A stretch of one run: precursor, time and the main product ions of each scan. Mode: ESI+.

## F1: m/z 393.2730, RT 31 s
mz        Intensity
173.8687  45
211.0514  41
232.9360  37
258.9342  40
265.9615  100
273.0152  51
333.0034  51
334.9594  47
349.0500  41
377.0738  75

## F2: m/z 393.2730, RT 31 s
mz        Intensity
131.9715  45
174.9763  62
174.9866  36
212.9669  80
272.9858  93
274.9925  65
284.9875  100
289.1923  59
301.9466  37
308.9096  39

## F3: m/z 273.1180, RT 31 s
mz        Intensity
131.0025  72
146.9706  34
157.0201  100
175.0485  28
187.0180  36
192.1166  91
200.1150  29
201.0174  51
213.1581  28
255.0756  29

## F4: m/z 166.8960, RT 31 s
mz        Intensity
87.0135   25
96.9636   22
103.0093  8
121.0163  10
128.9530  24
130.0043  15
130.0143  7
131.0040  100
131.0388  7
149.0141  61

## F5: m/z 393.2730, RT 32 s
mz        Intensity
114.9477  25
131.9747  34
157.9648  31
174.9799  100
186.9799  33
193.9400  41
198.9711  25
212.9637  47
255.9660  33
272.9869  44

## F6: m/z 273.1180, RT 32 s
mz        Intensity
103.0108  74
114.9580  19
121.0199  53
131.0043  19
146.0145  68
149.0164  17
157.0290  17
159.0339  21
201.0205  100
219.0316  17

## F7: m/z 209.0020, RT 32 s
mz        Intensity
99.0030   14
105.0135  38
117.0133  97
131.0274  12
135.0233  68
143.0305  30
161.0411  63
173.0405  100
174.0395  11
191.0511  15

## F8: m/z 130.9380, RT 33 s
mz        Intensity
77.0390   94
90.0555   100
105.0592  73
107.0618  71
116.0482  73

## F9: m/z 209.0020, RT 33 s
mz        Intensity
71.0162   75
126.9456  100
139.0989  28
153.0394  32
164.0275  27
168.0217  41
168.0550  28
169.0079  99
169.9859  45
195.0152  35

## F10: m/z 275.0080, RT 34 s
mz        Intensity
136.0611  53
140.9529  12
143.0112  11
162.0729  16
188.9003  19
191.9957  100
201.0481  60
218.9572  12
233.0812  16
244.0889  13

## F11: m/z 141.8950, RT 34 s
mz        Intensity
87.0031   64
100.9653  73
102.0193  77
102.9592  58
108.9291  100
109.0417  95
117.0495  81
118.9651  62
121.0091  82

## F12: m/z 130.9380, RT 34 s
mz        Intensity
63.0059   34
86.0205   44
102.0128  91
106.0614  40
106.0689  100
108.0416  36
116.0322  51
129.0773  41

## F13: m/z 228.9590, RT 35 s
mz        Intensity
113.9617  68
135.0257  69
137.9849  58
142.9509  69
145.0882  58
168.9475  87
169.0070  100
182.9958  83
203.0919  88
214.1020  86

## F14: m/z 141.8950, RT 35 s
mz        Intensity
60.9855   6
86.0625   14
99.9625   7
102.0162  100
113.0494  10
115.0509  30
120.0326  11
124.9214  6
125.0400  9
127.0284  10

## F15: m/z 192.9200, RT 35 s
mz        Intensity
107.0129  16
134.0583  19
135.0450  100
136.0483  12
152.0682  27
163.0401  46
164.0711  11
164.9839  16
165.0768  13
167.2007  13

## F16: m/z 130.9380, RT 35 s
mz        Intensity
86.0165   100
93.0132   21
102.0139  66
107.0350  13
116.0287  12

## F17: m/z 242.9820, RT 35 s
mz        Intensity
70.0262   100
170.0437  40
197.0123  61
205.9818  40
209.0174  70
210.9656  53
211.0570  77
224.9994  63
225.0137  40
228.0116  55

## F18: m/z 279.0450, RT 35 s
mz        Intensity
164.9956  6
172.9965  6
192.9274  7
201.0474  100
202.0479  6
238.9727  8
251.0683  5
252.0148  5
261.0504  6

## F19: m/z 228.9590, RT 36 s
mz        Intensity
116.0616  30
169.0225  26
176.0896  33
183.0007  100
187.0248  34
189.9324  26
197.0113  31
200.9964  28
201.0086  40
214.0282  24

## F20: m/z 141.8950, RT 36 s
mz        Intensity
60.9877   9
61.9909   5
82.0677   5
99.9555   21
102.0160  100
103.0083  5
103.9610  10
110.0345  4
120.0198  5
124.9233  5

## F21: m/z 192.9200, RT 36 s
mz        Intensity
78.9693   45
135.0451  78
135.0561  42
152.0713  77
154.9848  52
154.9960  83
155.0232  39
163.0410  100
176.0694  73
178.0859  98

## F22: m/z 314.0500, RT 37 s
mz        Intensity
97.0300   14
136.0633  100
137.0638  7
143.0157  4
164.0567  6
178.0677  4
178.0816  4
223.1164  3
248.0776  4
296.0872  6

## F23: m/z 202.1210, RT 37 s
mz        Intensity
62.0614   18
83.0869   12
84.0831   14
97.9715   19
102.0917  100
123.1187  11
130.9965  9
146.1165  17
149.9672  14
169.0165  28

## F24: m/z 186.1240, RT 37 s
mz        Intensity
72.9852   21
86.0983   29
106.9903  26
116.9745  90
116.9835  100
121.0086  18
130.1254  35
145.0077  20
145.0489  54
158.0021  63

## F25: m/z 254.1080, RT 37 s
mz        Intensity
140.9527  8
145.0164  7
167.1259  10
194.1255  17
194.1353  7
195.1133  100
207.0371  7
208.0718  17
209.0164  9
237.1335  10

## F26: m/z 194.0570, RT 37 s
mz        Intensity
98.9479   27
107.0481  16
108.9794  30
113.9632  100
151.0891  20
151.9786  19
155.0342  76
157.0090  29
163.0352  44
176.0752  26

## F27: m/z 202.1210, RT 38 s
mz        Intensity
97.9700   19
102.0911  100
130.9973  17
132.9864  28
140.9274  21
150.9952  17
154.9130  18
156.9234  29
158.0031  27
158.9800  24

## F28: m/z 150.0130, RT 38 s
mz        Intensity
94.0424   15
105.0375  24
110.0018  20
110.0347  85
119.0365  32
123.0418  14
134.0595  18
135.0307  40
136.0074  73
136.0200  100

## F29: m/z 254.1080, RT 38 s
mz        Intensity
162.0796  42
165.9045  59
166.1351  44
167.1112  46
168.9496  99
195.1165  93
196.1126  51
204.9520  71
211.0077  100
215.0083  48

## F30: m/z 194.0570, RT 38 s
mz        Intensity
72.9370   75
108.9775  64
113.9659  100
124.0468  23
136.0767  27
146.9713  83
152.0695  25
157.0077  42
161.0408  30
163.0404  42

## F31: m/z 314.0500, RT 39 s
mz        Intensity
97.0279   16
132.9844  5
136.0623  100
137.0615  7
164.0574  5
178.0766  5
183.1072  6
248.0741  8
278.0719  7
296.0885  12

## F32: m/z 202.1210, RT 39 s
mz        Intensity
97.9637   23
98.9708   16
102.0924  100
102.9993  17
132.9868  22
146.1162  33
146.9676  29
159.0315  17
162.9989  24
178.0924  13

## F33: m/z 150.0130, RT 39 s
mz        Intensity
69.9885   31
93.0060   27
105.0420  25
111.0551  24
111.9795  36
119.0325  31
123.0756  75
124.0773  74
134.0479  38
136.0146  100

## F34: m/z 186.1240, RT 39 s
mz        Intensity
75.0018   100
102.9503  39
106.9897  51
116.9703  68
116.9807  82
121.0077  86
143.9303  51
145.0108  37
158.0028  80
170.9432  72

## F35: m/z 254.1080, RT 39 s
mz        Intensity
111.9912  20
155.0003  19
159.1133  18
168.9178  19
168.9435  29
173.8689  26
195.1161  100
198.9177  29
204.9549  26
231.9950  26

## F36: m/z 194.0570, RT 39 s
mz        Intensity
72.9357   49
110.9941  68
113.9468  19
113.9646  97
115.0303  19
136.0484  22
138.0641  33
154.9915  100
155.9717  24
163.0413  51

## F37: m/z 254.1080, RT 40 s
mz        Intensity
52.9507   67
117.0094  65
151.9588  64
167.1094  69
171.1183  80
172.9085  68
195.1071  81
195.1203  100
197.0425  65
216.9790  65

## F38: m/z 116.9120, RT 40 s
mz        Intensity
75.8907   43
80.9762   43
83.8773   57
102.0123  40
107.1176  50
110.9301  49
112.1125  100
115.0608  68

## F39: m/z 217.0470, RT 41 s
mz        Intensity
138.9091  20
152.9274  20
154.9461  67
178.0026  18
179.9673  32
184.9528  100
186.9743  28
187.0557  26
199.0153  29
200.9976  30

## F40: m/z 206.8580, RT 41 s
mz        Intensity
126.9434  81
148.9477  37
156.9734  50
158.9860  38
163.0797  32
164.9853  71
166.0887  25
166.9604  100
166.9892  25
169.0085  27

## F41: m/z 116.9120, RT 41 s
mz        Intensity
88.0212   47
90.0464   21
102.0132  100
115.0547  28

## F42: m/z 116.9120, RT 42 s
mz        Intensity
77.0387   73
92.0275   100
102.0126  58

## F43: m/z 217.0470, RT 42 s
mz        Intensity
68.9919   52
116.0581  52
138.9886  41
141.0129  45
148.0054  100
148.9972  50
150.9604  40
182.9952  46
184.9556  41
187.0823  32

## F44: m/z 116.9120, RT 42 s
mz        Intensity
59.6434   37
92.0471   100
102.0101  62

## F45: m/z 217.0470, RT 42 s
mz        Intensity
133.9277  35
140.9722  44
141.0091  100
174.9779  54
176.0538  61
184.9575  90
188.0770  44
189.0297  83
199.0400  48
201.0457  73

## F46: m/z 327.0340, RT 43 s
mz        Intensity
98.9855   27
156.8660  20
165.1007  21
172.8634  53
180.1484  24
196.9276  25
202.8766  32
219.9104  28
246.8637  100
260.0808  24

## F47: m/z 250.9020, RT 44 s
mz        Intensity
78.9562   22
148.9099  25
149.9150  22
160.9934  51
204.9481  100
205.0229  56
206.9624  36
212.0114  27
235.0083  46
235.0238  24

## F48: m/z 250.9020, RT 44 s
mz        Intensity
160.9597  60
162.9179  36
164.9941  54
169.0447  41
195.1061  38
204.0742  46
204.9513  100
211.0463  70
234.0019  36
237.1375  40

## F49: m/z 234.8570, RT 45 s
mz        Intensity
138.9677  18
146.9718  30
148.9842  65
150.9636  17
159.0262  17
165.0131  16
166.9560  59
193.0116  19
193.9299  44
194.9516  100

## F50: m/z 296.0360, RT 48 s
mz        Intensity
136.0630  100
143.0182  60
144.0157  8
148.0623  8
178.0732  54
220.0849  17
248.0788  33
249.0795  7
260.0345  9
278.0698  20

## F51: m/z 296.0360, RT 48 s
mz        Intensity
136.0629  100
143.0160  36
148.0638  8
162.0765  8
178.0724  49
220.0855  13
248.0766  33
252.0318  7
278.0682  14
279.0494  10

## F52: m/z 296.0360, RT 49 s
mz        Intensity
136.0624  100
137.0634  15
143.0152  61
148.0624  15
166.9504  10
168.9719  9
176.0567  12
178.0698  47
248.0791  32
278.0724  35

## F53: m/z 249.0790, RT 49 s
mz        Intensity
136.0685  54
144.9243  100
188.9014  59
188.9104  71
204.9556  59
206.9186  59
212.0504  58
213.0366  51
219.1237  69
222.9663  40

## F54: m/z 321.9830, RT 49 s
mz        Intensity
161.9194  86
182.9684  41
189.9156  75
197.0033  38
199.0181  100
204.9484  39
243.0039  54
248.0521  42
275.9865  45
307.2544  48

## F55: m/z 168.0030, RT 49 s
mz        Intensity
78.9965   16
88.9835   22
96.9630   35
113.9614  17
114.9745  14
122.0644  20
123.0666  21
130.0078  100
147.0221  11
150.0544  43

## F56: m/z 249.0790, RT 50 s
mz        Intensity
144.9168  46
188.9084  97
188.9894  26
192.0491  21
204.9410  30
205.1102  20
206.9156  100
219.1190  35
231.0574  18
232.0919  31

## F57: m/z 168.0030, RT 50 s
mz        Intensity
78.9982   16
86.0100   16
86.0207   11
96.9619   50
122.0584  14
128.9546  11
130.0099  100
136.1389  16
148.0165  10
150.0539  81

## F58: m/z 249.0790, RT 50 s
mz        Intensity
137.0795  20
188.9053  100
188.9189  22
204.9474  19
206.9137  24
210.9828  18
213.0324  25
213.0490  18
216.1036  18
231.0591  24

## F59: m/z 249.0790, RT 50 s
mz        Intensity
123.1138  50
144.9166  71
159.0304  41
188.9059  100
192.0860  90
204.9513  84
206.9169  37
208.9635  61
210.9864  41
233.0786  41

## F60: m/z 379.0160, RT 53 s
mz        Intensity
74.0760   13
133.0096  65
136.1784  45
161.0014  100
179.0087  30
179.0170  20
180.9545  23
215.0137  91
243.0053  36
261.0171  57

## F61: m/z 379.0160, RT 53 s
mz        Intensity
133.0080  68
161.0042  100
169.0053  15
180.1000  9
215.0113  75
215.0387  7
220.9881  9
243.0077  42
243.1232  11
261.0150  43

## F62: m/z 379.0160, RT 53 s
mz        Intensity
133.0095  40
145.0405  11
161.0051  83
169.0125  22
179.0114  26
197.0009  10
215.0146  100
216.0218  28
243.0072  45
261.0209  34

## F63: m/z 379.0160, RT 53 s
mz        Intensity
114.9993  9
133.0083  33
161.0041  100
169.0096  10
179.0138  10
215.0143  67
217.0179  8
243.0092  27
243.0463  5
261.0229  27

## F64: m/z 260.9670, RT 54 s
mz        Intensity
133.0052  25
142.0932  30
146.9527  62
165.0873  27
179.1078  100
183.0096  29
214.0216  53
220.9705  37
223.9045  37
224.0103  68

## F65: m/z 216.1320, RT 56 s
mz        Intensity
50.0261   40
71.0894   49
116.1054  100
132.1703  34
140.0063  39
157.0648  34
159.0285  73
174.0239  58
177.1074  36
184.8714  42

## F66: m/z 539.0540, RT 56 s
mz        Intensity
274.9948  26
302.9870  100
333.9513  8
341.9643  7
403.0000  19
404.0014  9
416.9289  10
421.0081  17
421.0274  11
521.0331  9

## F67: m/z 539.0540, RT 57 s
mz        Intensity
274.9977  62
302.9863  100
320.9815  21
354.9261  18
386.9268  13
401.4326  13
403.0034  31
418.7656  12
421.0190  14
454.9983  37

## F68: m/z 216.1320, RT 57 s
mz        Intensity
76.0738   21
103.0039  35
116.1090  100
116.9756  22
128.9606  33
129.0152  24
156.0209  20
157.0451  27
160.1361  25
201.0421  33

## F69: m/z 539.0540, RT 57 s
mz        Intensity
161.0051  21
274.9885  30
302.9863  100
303.0019  40
304.9845  14
320.9982  12
406.4017  12
415.9138  12
452.2764  14
475.0628  25

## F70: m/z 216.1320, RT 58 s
mz        Intensity
85.0635   29
94.0408   38
116.1063  100
127.9720  67
129.9950  53
131.0271  25
146.9819  29
148.9990  27
156.9749  39
201.0473  26

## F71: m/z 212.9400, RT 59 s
mz        Intensity
85.0324   43
116.1067  77
129.9973  60
131.9292  100
133.9296  78
159.8162  52
172.9612  40
173.0030  65
177.9540  36
188.0554  100

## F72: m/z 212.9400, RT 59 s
mz        Intensity
76.0727   31
116.1070  100
129.9886  33
130.0338  31
131.9308  60
141.0733  27
158.0092  39
171.0286  29
174.9296  30
198.0422  66

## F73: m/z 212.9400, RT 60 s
mz        Intensity
116.1078  100
122.0999  27
129.9946  24
131.9293  68
159.0310  24
160.9187  36
171.0309  23
172.9983  26
196.9763  21
199.0094  22

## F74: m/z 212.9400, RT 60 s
mz        Intensity
76.0778   21
116.1073  100
127.0342  23
130.0006  49
131.9276  39
133.9264  27
141.0074  38
154.9835  33
168.0132  27
174.0370  28

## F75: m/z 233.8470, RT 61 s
mz        Intensity
150.9628  48
175.0688  12
175.9218  13
190.0592  14
192.9731  30
193.9257  18
194.9550  100
196.0179  39
198.0074  18
215.0403  12

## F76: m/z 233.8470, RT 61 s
mz        Intensity
150.9661  31
152.9041  28
166.9583  18
176.9506  25
189.0427  15
192.9747  42
193.0092  42
193.9266  31
194.9529  100
194.9743  14

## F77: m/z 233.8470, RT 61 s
mz        Intensity
146.9733  17
149.0167  11
150.9623  22
166.9568  14
192.9733  24
193.0104  14
193.9366  15
194.9562  100
196.0195  22
197.0375  12

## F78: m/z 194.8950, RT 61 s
mz        Intensity
72.9893   10
106.9939  26
111.9532  10
114.9459  10
116.9765  100
155.9748  8
158.0023  44
162.9291  13
172.9988  9
176.9471  8

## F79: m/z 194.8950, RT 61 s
mz        Intensity
72.9418   5
72.9882   20
106.9925  73
113.9585  16
114.9508  6
116.9771  100
139.1112  6
153.1108  6
157.0056  8
158.0045  57

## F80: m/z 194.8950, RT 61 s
mz        Intensity
60.9856   5
78.9998   10
88.9813   8
106.9934  48
113.9637  12
116.9770  100
117.1534  5
130.0090  7
155.9797  5
158.0033  56

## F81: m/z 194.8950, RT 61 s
mz        Intensity
72.9883   12
88.9787   5
106.9903  34
116.9780  100
125.0728  6
136.9866  6
137.9909  4
151.0499  9
157.0134  6
158.0016  62

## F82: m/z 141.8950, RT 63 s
mz        Intensity
60.9869   21
80.9482   2
95.0127   2
97.0297   2
100.9536  5
102.0140  100
103.0110  2
104.0186  1
120.0245  11
127.0582  2

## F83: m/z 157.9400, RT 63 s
mz        Intensity
63.0053   22
97.9747   46
106.9928  100
115.0499  18
115.9785  26
116.9784  92
133.0719  29
140.0313  21
142.0811  26

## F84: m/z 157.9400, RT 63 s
mz        Intensity
72.9826   22
78.9992   100
81.0713   25
102.0157  35
105.0743  38
106.9887  24
132.0849  49
135.0695  23
145.1590  28
146.0729  23

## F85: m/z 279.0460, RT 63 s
mz        Intensity
119.0556  5
152.9042  6
172.8567  5
179.9566  8
196.9561  37
201.0473  100
202.0507  14
213.8910  5
222.9930  7
237.9822  6

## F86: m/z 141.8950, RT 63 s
mz        Intensity
60.9850   16
97.0318   5
100.9588  9
102.0145  100
103.0192  1
103.0565  1
103.9529  4
105.0706  2
120.0241  22
124.9139  4

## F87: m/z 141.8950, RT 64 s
mz        Intensity
60.9869   17
100.9559  2
102.0128  100
102.0624  3
102.0927  3
117.0697  3
120.0271  3
120.0357  1
125.0226  1

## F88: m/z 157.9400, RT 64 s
mz        Intensity
88.9779   33
103.0108  100
106.9900  41
114.9944  27
116.9763  84
116.9875  94
118.0074  30
130.0637  30
134.0390  35
142.0767  54

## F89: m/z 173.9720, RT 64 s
mz        Intensity
69.9329   8
72.9902   9
78.9129   8
78.9969   11
88.9836   5
106.9938  52
116.9773  100
130.0078  5
157.8126  5
158.0011  47

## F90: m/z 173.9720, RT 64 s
mz        Intensity
63.0032   8
72.9889   7
78.9965   10
88.9826   7
106.9932  73
115.0292  8
116.9775  100
132.9935  7
133.0027  10
158.0054  46

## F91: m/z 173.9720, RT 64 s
mz        Intensity
72.9884   16
78.9972   7
88.9821   6
103.9973  5
104.9945  6
106.9923  29
107.9975  4
116.9768  100
141.0149  7
158.0051  27

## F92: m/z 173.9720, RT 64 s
mz        Intensity
60.9869   8
72.9890   13
78.9969   15
88.9829   8
106.9927  37
115.0346  10
116.9763  100
117.9834  5
147.0391  7
158.0033  27

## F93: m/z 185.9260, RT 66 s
mz        Intensity
102.0142  13
125.0325  16
128.0291  83
130.9888  16
143.9257  11
146.0055  30
146.0369  100
149.0268  32
160.0648  10
167.0821  11

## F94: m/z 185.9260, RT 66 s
mz        Intensity
102.9575  8
116.9781  7
143.9829  16
144.0368  7
145.0139  13
145.9987  9
146.0383  100
147.0017  6
147.0457  8
159.0816  8

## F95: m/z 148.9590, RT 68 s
mz        Intensity
78.9990   37
86.0184   15
87.8908   9
88.9835   22
93.9299   8
117.9186  9
121.0274  21
121.0362  12
128.1494  12
130.0083  100

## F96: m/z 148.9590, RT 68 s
mz        Intensity
60.9851   5
78.9979   22
86.0207   22
88.9764   10
88.9829   29
112.0424  7
121.0260  9
130.0077  100
131.0131  17
132.0089  6

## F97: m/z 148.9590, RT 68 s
mz        Intensity
78.9973   32
86.0165   34
88.9802   53
94.0416   5
111.0456  6
121.0295  23
122.0878  7
124.0411  6
130.0096  100
136.0507  6

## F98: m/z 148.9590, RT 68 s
mz        Intensity
60.9889   8
78.9968   37
86.0176   14
88.9807   36
93.0350   5
102.0169  15
105.0719  8
121.0281  18
130.0088  100
132.0127  5

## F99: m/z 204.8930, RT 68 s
mz        Intensity
115.1002  19
116.9782  50
138.9638  29
163.0042  25
164.9742  26
164.9874  41
166.9589  100
168.9408  29
169.0083  54
187.0157  26

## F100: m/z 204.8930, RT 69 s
mz        Intensity
116.9799  59
138.9607  23
164.9765  44
166.9572  100
167.9292  24
168.9457  23
170.0111  34
182.9931  29
184.9723  37
187.0220  41

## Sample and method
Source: Lecanicillium psalliotae
Instrument: Xevo TQ MS
Strain: H35
Medium: oats
Project: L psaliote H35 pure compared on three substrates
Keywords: Hyperparasite fungi
